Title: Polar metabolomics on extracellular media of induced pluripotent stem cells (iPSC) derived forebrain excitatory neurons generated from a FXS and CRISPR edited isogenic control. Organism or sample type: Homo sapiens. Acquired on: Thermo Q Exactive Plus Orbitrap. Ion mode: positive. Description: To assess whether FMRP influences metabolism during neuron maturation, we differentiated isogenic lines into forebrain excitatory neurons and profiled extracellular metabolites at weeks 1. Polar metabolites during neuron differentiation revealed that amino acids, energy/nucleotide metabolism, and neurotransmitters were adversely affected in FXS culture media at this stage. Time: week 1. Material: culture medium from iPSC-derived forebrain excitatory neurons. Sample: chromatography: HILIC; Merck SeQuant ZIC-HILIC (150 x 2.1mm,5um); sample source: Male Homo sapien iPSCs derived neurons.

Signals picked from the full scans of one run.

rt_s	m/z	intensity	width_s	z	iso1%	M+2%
382	192.138	5.6e4	32	-	-	-
382	120.066	5.2e4	20	-	-	-
382	183.088	3.7e4	7	-	-	-
384	232.118	4.5e5	32	1	14	-
384	152.057	3.1e5	10	-	-	-
384	212.105	1.3e5	19	-	-	-
384	220.133	1.2e5	43	-	-	-
384	139.123	1.2e5	40	-	-	-
384	228.086	1.1e5	13	-	-	-
384	189.123	1.0e5	19	-	-	-
384	202.043	9.1e4	10	-	-	-
384	283.122	8.3e4	27	-	-	-
384	261.031	8.2e4	27	-	-	-
384	208.133	8.2e4	36	-	-	-
384	178.108	7.1e4	13	-	-	-
384	373.138	6.6e4	9	-	-	-
384	166.123	6.5e4	10	-	-	-
384	116.090	4.8e4	12	-	-	-
384	244.098	4.0e4	16	-	-	-
385	174.039	2.9e5	14	-	-	-
385	356.185	2.1e5	6	-	-	-
385	127.050	1.7e5	16	-	-	-
385	279.159	1.4e5	37	-	-	-
385	169.097	1.1e5	19	-	-	-
385	150.103	7.9e4	29	-	-	-
385	265.111	6.9e4	19	-	-	-
387	72.078	4.3e5	11	-	-	-
387	156.077	3.5e5	42	-	-	-
387	222.116	2.9e5	20	-	-	-
387	245.161	2.8e5	14	-	-	-
387	336.120	1.7e5	10	-	-	-
387	213.123	1.4e5	45	-	-	-
387	99.092	1.1e5	40	-	-	-
387	313.176	9.9e4	35	-	-	-
387	137.071	6.9e4	26	-	-	-
388	396.195	1.1e5	11	-	-	-
388	139.988	8.6e4	24	-	-	-
388	151.087	7.9e4	39	-	-	-
390	314.138	4.6e5	13	1	17	-
390	257.147	2.4e5	41	-	-	-
390	500.296	1.6e5	17	-	-	-
390	272.020	1.3e5	7	-	-	-
390	418.177	8.8e4	10	-	-	-
390	256.097	6.9e4	10	-	-	-
391	374.213	3.6e5	11	1	38	-
391	298.161	3.6e5	16	1	26	-
391	313.067	2.2e5	11	-	-	-
391	356.218	2.1e5	19	-	-	-
391	190.144	1.2e5	19	-	-	-
391	400.244	1.2e5	11	-	-	-
391	315.062	1.1e5	9	-	-	-
391	260.113	1.1e5	13	-	-	-
391	126.092	9.5e4	17	-	-	-
391	179.154	9.0e4	40	-	-	-
391	285.147	8.9e4	13	-	-	-
392	291.085	4.4e5	13	-	-	-
392	222.108	3.2e5	16	-	-	-
392	100.076	3.1e5	17	-	-	-
392	144.102	2.3e5	53	-	-	-
392	293.080	1.5e5	10	-	-	-
392	320.143	1.5e5	16	-	-	-
392	271.129	1.3e5	14	-	-	-
392	82.066	9.1e4	13	-	-	-
392	329.064	5.9e4	27	-	-	-
394	96.081	3.9e5	13	-	-	-
394	238.086	2.9e5	16	-	-	-
394	196.058	2.0e5	14	-	-	-
394	221.092	1.4e5	17	-	-	-
394	170.096	1.1e5	27	-	-	-
395	188.092	3.5e5	13	-	-	-
395	118.127	2.4e5	10	-	-	-
395	364.100	2.0e5	13	-	-	-
395	256.059	1.8e5	14	-	-	-
395	222.097	1.8e5	16	-	-	-
395	217.154	1.1e5	10	-	-	-
397	182.092	2.6e5	27	-	-	-
397	330.116	2.5e5	10	-	-	-
398	218.040	3.4e5	23	-	-	-
398	312.123	1.8e5	9	-	-	-
400	216.067	1.5e5	10	-	-	-
402	327.158	4.5e5	33	-	-	-
404	390.148	4.2e5	14	-	-	-
404	79.042	3.8e5	34	-	-	-
404	406.126	2.3e5	7	-	-	-
404	297.079	2.3e5	20	-	-	-
404	311.031	1.3e5	14	-	-	-
405	483.230	4.0e5	13	-	-	-
405	70.085	1.6e5	18	-	-	-
405	224.113	1.5e5	23	-	-	-
407	269.080	4.5e5	11	-	-	-
407	294.129	3.8e5	13	-	-	-
407	287.053	3.0e5	16	-	-	-
407	499.208	2.9e5	11	-	-	-
407	119.078	2.6e5	21	-	-	-
407	88.022	2.4e5	13	-	-	-
407	318.624	2.3e5	10	-	-	-
407	70.069	1.8e5	10	-	-	-
407	70.047	1.5e5	13	-	-	-
408	220.093	2.5e5	17	-	-	-
408	246.095	2.4e5	16	-	-	-
408	70.061	1.5e5	21	-	-	-
410	231.134	2.1e5	16	-	-	-
410	241.092	1.8e5	13	-	-	-
411	166.058	3.4e5	14	-	-	-
411	95.050	2.9e5	14	-	-	-
411	450.154	2.7e5	10	-	-	-
411	434.177	2.6e5	14	-	-	-
411	115.465	2.6e5	16	-	-	-
412	74.079	3.3e5	16	-	-	-
412	155.557	2.6e5	16	-	-	-
412	116.681	2.5e5	14	-	-	-
412	91.029	2.1e5	17	-	-	-
412	365.105	1.9e5	30	-	-	-
414	226.045	4.4e5	19	-	-	-
414	240.588	2.5e5	18	-	-	-
415	188.101	4.6e5	11	-	-	-
415	118.065	2.9e5	26	-	-	-
415	355.146	2.6e5	14	-	-	-
415	371.123	2.4e5	16	-	-	-
415	377.128	2.1e5	10	-	-	-
417	451.183	3.7e5	17	-	-	-
417	473.165	3.3e5	13	-	-	-
417	142.086	2.7e5	10	-	-	-
417	118.123	2.0e5	19	-	-	-
417	501.165	1.9e5	9	-	-	-
417	84.045	1.8e5	23	-	-	-
417	180.102	1.4e5	20	-	-	-
417	170.118	1.0e5	11	-	-	-
417	216.087	1.0e5	13	-	-	-
418	142.096	1.5e5	10	-	-	-
419	130.050	4.6e5	17	-	-	-
419	129.102	2.1e5	95	-	-	-
421	143.082	2.4e5	35	-	-	-
421	200.103	1.1e5	14	-	-	-
421	446.168	9.4e4	7	-	-	-
421	70.071	9.2e4	6	-	-	-
422	184.060	1.2e5	10	-	-	-
422	237.196	9.3e4	116	-	-	-
422	186.160	7.3e4	61	-	-	-
422	261.121	5.0e4	30	-	-	-
422	72.045	5.0e4	9	-	-	-
424	105.045	1.1e5	17	-	-	-
424	198.112	1.1e5	32	-	-	-
425	225.131	3.1e5	176	-	-	-
425	212.105	9.6e4	20	-	-	-
425	89.071	7.8e4	9	-	-	-
425	151.097	7.8e4	52	-	-	-
425	582.273	7.4e4	12	-	-	-
425	345.137	6.5e4	13	-	-	-
427	130.086	3.3e5	85	-	-	-
427	263.146	1.4e5	23	-	-	-
427	148.097	1.3e5	81	-	-	-
427	203.223	1.0e5	23	-	-	-
427	152.082	9.7e4	43	-	-	-
427	134.081	6.2e4	14	-	-	-
427	200.027	5.9e4	12	-	-	-
428	158.096	2.2e5	19	-	-	-
428	201.123	1.0e5	10	-	-	-
428	205.097	9.3e4	36	-	-	-
428	158.986	8.5e4	22	-	-	-
428	199.087	7.9e4	20	-	-	-
428	153.139	6.6e4	13	-	-	-
428	316.046	6.3e4	9	-	-	-
428	248.027	5.4e4	7	-	-	-
428	149.071	4.8e4	45	-	-	-
430	127.087	4.5e5	65	-	-	-
430	107.061	3.6e5	53	-	-	-
430	344.134	3.6e5	13	-	-	-
430	147.113	3.4e5	43	-	-	-
430	97.076	3.2e5	25	-	-	-
430	97.992	3.0e5	33	-	-	-
430	164.067	2.9e5	27	-	-	-
430	162.103	2.8e5	14	-	-	-
430	130.123	2.7e5	84	-	-	-
430	162.133	2.2e5	7	-	-	-
430	162.124	2.1e5	13	-	-	-
430	218.102	2.0e5	46	-	-	-
430	366.116	1.8e5	12	-	-	-
430	162.094	1.4e5	10	-	-	-
430	141.051	1.3e5	26	-	-	-
430	139.087	1.2e5	71	-	-	-
430	163.098	1.1e5	16	-	-	-
430	333.169	9.6e4	12	-	-	-
430	184.095	9.2e4	14	-	-	-
430	170.096	8.9e4	68	-	-	-
430	183.092	8.7e4	17	-	-	-
430	146.060	7.8e4	53	-	-	-
430	99.092	7.7e4	61	-	-	-
430	82.014	7.7e4	22	-	-	-
430	133.076	7.0e4	65	-	-	-
430	157.988	6.9e4	26	-	-	-
430	212.033	6.8e4	13	-	-	-
430	147.055	6.7e4	12	-	-	-
430	158.118	6.7e4	89	-	-	-
430	170.129	6.1e4	23	-	-	-
430	308.134	5.3e4	7	-	-	-
430	157.076	5.3e4	13	-	-	-
430	208.170	5.2e4	22	-	-	-
430	142.123	5.1e4	45	-	-	-
430	130.065	4.8e4	26	-	-	-
